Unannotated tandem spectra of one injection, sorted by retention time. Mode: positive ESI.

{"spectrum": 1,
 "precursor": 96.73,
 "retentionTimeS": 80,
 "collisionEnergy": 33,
 "ms2": [[96.88, 9999], [95.93, 3637]]}

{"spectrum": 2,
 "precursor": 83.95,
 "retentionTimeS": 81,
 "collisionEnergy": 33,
 "ms2": [[83.86, 9999]]}

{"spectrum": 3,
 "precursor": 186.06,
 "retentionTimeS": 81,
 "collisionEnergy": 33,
 "ms2": [[168.95, 9999], [140.04, 2534], [168.31, 1212], [139.01, 106]]}

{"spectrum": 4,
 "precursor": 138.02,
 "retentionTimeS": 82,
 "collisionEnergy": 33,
 "ms2": [[121.00, 9999]]}

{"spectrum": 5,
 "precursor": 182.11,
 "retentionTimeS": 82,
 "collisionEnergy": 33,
 "ms2": [[164.96, 9999], [135.97, 2355], [134.02, 123], [165.99, 102]]}

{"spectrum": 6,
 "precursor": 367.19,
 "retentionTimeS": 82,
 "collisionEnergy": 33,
 "ms2": [[185.97, 9999], [181.95, 9032], [165.11, 1036], [169.20, 933], [136.05, 408], [139.98, 298], [168.58, 132], [146.99, 124]]}

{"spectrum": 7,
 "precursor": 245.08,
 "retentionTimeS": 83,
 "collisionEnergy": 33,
 "ms2": [[112.80, 9999]]}

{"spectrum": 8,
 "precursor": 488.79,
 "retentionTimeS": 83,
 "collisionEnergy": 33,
 "ms2": [[245.10, 9999], [417.37, 109]]}

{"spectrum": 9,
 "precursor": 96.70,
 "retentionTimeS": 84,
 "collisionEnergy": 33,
 "ms2": [[96.92, 9999], [68.83, 105]]}

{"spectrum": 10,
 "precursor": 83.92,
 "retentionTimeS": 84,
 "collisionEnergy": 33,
 "ms2": [[83.79, 9999], [55.02, 1]]}

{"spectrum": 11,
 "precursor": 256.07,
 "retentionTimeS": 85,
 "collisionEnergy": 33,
 "ms2": [[238.97, 9999]]}

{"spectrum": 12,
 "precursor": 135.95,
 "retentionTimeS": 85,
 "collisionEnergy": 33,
 "ms2": [[118.88, 9999], [135.99, 2108], [88.97, 588], [106.93, 155]]}

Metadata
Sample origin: Nicotiana tabacum
Strain: White Burley
Method: LC-MS positive ion mode, Thermo LTQ
Material: leaf
Title: M-CMV infected Nicotiana tabacum
Accession: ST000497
